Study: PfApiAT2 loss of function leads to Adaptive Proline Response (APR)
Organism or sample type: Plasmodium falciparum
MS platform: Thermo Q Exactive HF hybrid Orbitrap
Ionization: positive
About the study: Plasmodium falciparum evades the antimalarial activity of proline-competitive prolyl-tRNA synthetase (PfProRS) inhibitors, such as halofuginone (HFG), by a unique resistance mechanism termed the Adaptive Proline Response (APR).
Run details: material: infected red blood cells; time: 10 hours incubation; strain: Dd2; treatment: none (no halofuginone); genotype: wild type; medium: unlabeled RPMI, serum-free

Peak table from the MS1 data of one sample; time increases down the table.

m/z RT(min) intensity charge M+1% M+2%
722.475 14.17 5.2e5 - - -
756.248 14.17 4.0e5 - - -
798.525 14.17 3.8e5 1 55 -
717.714 14.17 3.5e5 - - -
794.732 14.17 3.1e5 - - -
756.146 14.17 2.5e5 - - -
798.473 14.17 2.4e5 - - -
756.398 14.17 6.7e5 - - -
796.527 14.17 5.0e5 - - -
755.447 14.17 2.8e5 - - -
719.999 14.17 2.5e5 - - -
799.047 14.17 2.5e5 - - -
756.444 14.18 6.2e5 - - -
798.314 14.18 6.1e5 - - -
721.620 14.18 4.0e5 - - -
759.397 14.18 2.8e5 - - -
720.523 14.18 6.3e5 - - -
756.999 14.18 4.9e5 - - -
798.104 14.18 4.6e5 - - -
722.427 14.18 3.8e5 - - -
794.839 14.18 3.6e5 - - -
796.104 14.18 3.1e5 - - -
718.951 14.18 2.4e5 - - -
757.700 14.19 3.9e5 - - -
758.598 14.19 3.8e5 - - -
796.057 14.19 2.7e5 - - -
689.362 14.19 2.4e5 - - -
796.316 14.19 7.6e5 - - -
689.455 14.19 4.6e5 - - -
755.646 14.19 2.5e5 - - -
759.895 14.19 2.4e5 - - -
794.782 14.20 3.2e5 - - -
757.799 14.20 2.7e5 - - -
757.049 14.20 9.2e5 - - -
721.524 14.20 8.0e5 - - -
794.519 14.20 5.6e5 - - -
794.264 14.20 5.3e5 - - -
658.914 14.20 3.5e5 - - -
689.636 14.20 3.1e5 - - -
794.164 14.20 3.1e5 - - -
799.312 14.20 2.5e5 - - -
799.260 14.20 2.4e5 - - -
758.697 14.20 2.4e5 2 110 -
658.655 14.21 5.0e5 - - -
798.366 14.21 4.6e5 - - -
797.631 14.21 2.7e5 - - -
798.944 14.21 2.4e5 - - -
722.144 14.21 3.7e5 - - -
754.248 14.21 3.1e5 2 63 -
658.741 14.22 4.7e5 - - -
757.099 14.22 1.4e6 - - -
758.148 14.22 4.2e5 - - -
794.116 14.22 3.5e5 - - -
795.367 14.22 2.9e5 - - -
795.519 14.22 2.6e5 - - -
755.148 14.22 2.5e5 - - -
718.521 14.22 2.4e5 - - -
758.449 14.23 4.5e5 - - -
688.818 14.23 3.5e5 2 76 -
688.455 14.23 7.8e5 - - -
756.641 14.23 3.1e5 - - -
799.366 14.24 3.6e5 - - -
658.870 14.24 2.4e5 - - -
758.349 14.24 5.0e5 - - -
759.248 14.24 3.5e5 - - -
755.195 14.24 3.0e5 - - -
797.997 14.25 3.9e5 - - -
722.189 14.25 3.9e5 1 73 -
755.098 14.25 3.4e5 - - -
758.248 14.25 5.2e5 - - -
796.738 14.25 3.6e5 - - -
799.523 14.25 2.5e5 - - -
755.796 14.25 2.4e5 2 115 -
758.398 14.26 6.4e5 - - -
795.314 14.26 3.2e5 - - -
757.698 14.26 3.0e5 - - -
754.948 14.26 2.4e5 - - -
658.654 14.27 4.5e5 - - -
798.209 14.27 4.1e5 - - -
722.522 14.27 2.6e5 - - -
758.700 14.27 2.5e5 - - -
758.098 14.27 3.9e5 - - -
688.317 14.27 2.7e5 - - -
758.051 14.27 2.7e5 - - -
794.271 14.28 3.3e5 - - -
758.249 14.29 5.9e5 - - -
794.518 14.29 5.4e5 - - -
794.165 14.29 3.8e5 - - -
794.891 14.29 2.7e5 - - -
794.681 14.29 2.4e5 - - -
689.590 14.29 3.8e5 - - -
798.052 14.29 3.4e5 - - -
722.428 14.29 3.2e5 - - -
797.526 14.29 2.4e5 - - -
798.104 14.29 2.4e5 - - -
798.262 14.30 4.3e5 - - -
794.786 14.31 2.9e5 - - -
794.631 14.31 2.5e5 - - -
722.191 14.32 4.3e5 - - -
796.369 14.32 2.8e5 - - -
795.416 14.32 3.7e5 - - -
688.318 14.32 3.1e5 - - -
799.366 14.32 2.8e5 - - -
688.864 14.32 2.4e5 - - -
721.477 14.33 7.2e5 - - -
722.285 14.33 3.4e5 - - -
758.199 14.33 2.8e5 - - -
721.573 14.33 4.7e5 - - -
797.998 14.33 3.3e5 - - -
755.146 14.33 3.2e5 - - -
687.866 14.33 3.0e5 - - -
798.101 14.33 2.5e5 - - -
758.299 14.34 4.7e5 - - -
722.094 14.34 2.6e5 3 79 -
722.381 14.35 3.9e5 1 55 -
756.999 14.35 3.6e5 - - -
721.142 14.36 6.6e5 1 22 -
186.214 14.38 2.6e5 - - -
797.368 14.38 7.2e5 - - -
721.478 14.38 5.7e5 - - -
799.368 14.38 4.3e5 - - -
688.728 14.38 3.1e5 - - -
756.546 14.38 3.0e5 - - -
798.158 14.38 2.6e5 - - -
759.448 14.39 2.4e5 - - -
797.419 14.40 3.2e5 - - -
795.364 14.40 3.0e5 1 65 -
758.146 14.40 2.4e5 - - -
794.318 14.41 3.1e5 - - -
793.261 14.41 2.5e5 - - -
722.240 14.43 2.6e5 - - -
757.600 14.43 2.4e5 - - -
720.335 14.44 2.5e5 - - -
757.399 14.44 8.5e5 - - -
794.732 14.44 2.6e5 - - -
688.637 14.44 2.8e5 - - -
722.334 14.45 3.3e5 - - -
796.893 14.46 5.4e5 - - -
757.098 14.46 4.7e5 - - -
721.429 14.46 4.6e5 - - -
688.499 14.46 4.2e5 - - -
186.213 14.46 2.9e5 - - -
794.415 14.46 2.6e5 - - -
794.520 14.47 2.6e5 - - -
721.477 14.48 5.1e5 - - -
688.408 14.48 2.4e5 - - -
186.214 14.48 3.1e5 - - -
756.497 14.48 2.9e5 - - -
722.191 14.49 2.7e5 - - -
720.380 14.49 3.3e5 - - -
794.366 14.49 2.9e5 1 52 -
758.248 14.49 2.4e5 - - -
688.546 14.52 2.8e5 - - -
758.297 14.52 2.4e5 1 49 -
797.316 14.53 6.3e5 1 51 23
757.148 14.53 5.5e5 1 43 -
688.501 14.53 3.9e5 - - -
721.049 14.53 2.5e5 - - -
798.056 14.54 2.8e5 - - -
756.396 14.56 2.4e5 - - -
798.105 14.57 3.5e5 - - -
797.945 14.57 3.0e5 - - -
796.367 14.58 2.6e5 - - -
721.142 14.59 5.0e5 - - -
721.238 14.59 3.3e5 - - -
797.420 14.59 2.4e5 - - -
797.315 14.59 4.4e5 - - -
186.213 14.59 3.2e5 - - -
702.367 14.59 3.0e5 - - -
772.552 14.59 3.0e5 - - -
721.334 14.60 3.5e5 - - -
772.503 14.61 3.2e5 - - -
721.524 14.61 2.5e5 - - -
797.892 14.61 2.4e5 - - -
74.096 14.62 1.1e6 - - -
772.652 14.62 3.4e5 - - -
797.159 14.62 5.0e5 1 52 -
186.213 14.62 3.3e5 - - -
798.002 14.62 2.7e5 - - -
735.813 14.62 2.7e5 - - -
796.311 14.62 2.6e5 - - -
797.368 14.63 3.2e5 - - -
721.047 14.63 2.4e5 - - -
721.430 14.64 3.3e5 - - -
796.947 14.64 4.1e5 - - -
735.908 14.65 2.4e5 - - -
798.208 14.65 3.1e5 - - -
722.143 14.65 2.5e5 - - -
772.453 14.66 2.8e5 - - -
797.315 14.66 3.0e5 - - -
794.216 14.66 2.8e5 - - -
735.767 14.66 2.7e5 - - -
757.998 14.66 2.6e5 - - -
798.315 14.67 2.9e5 - - -
798.053 14.68 2.5e5 - - -
758.199 14.68 2.4e5 - - -
757.049 14.70 2.5e5 - - -
735.718 14.71 2.6e5 - - -
798.367 14.71 2.4e5 - - -
797.105 14.72 4.0e5 - - -
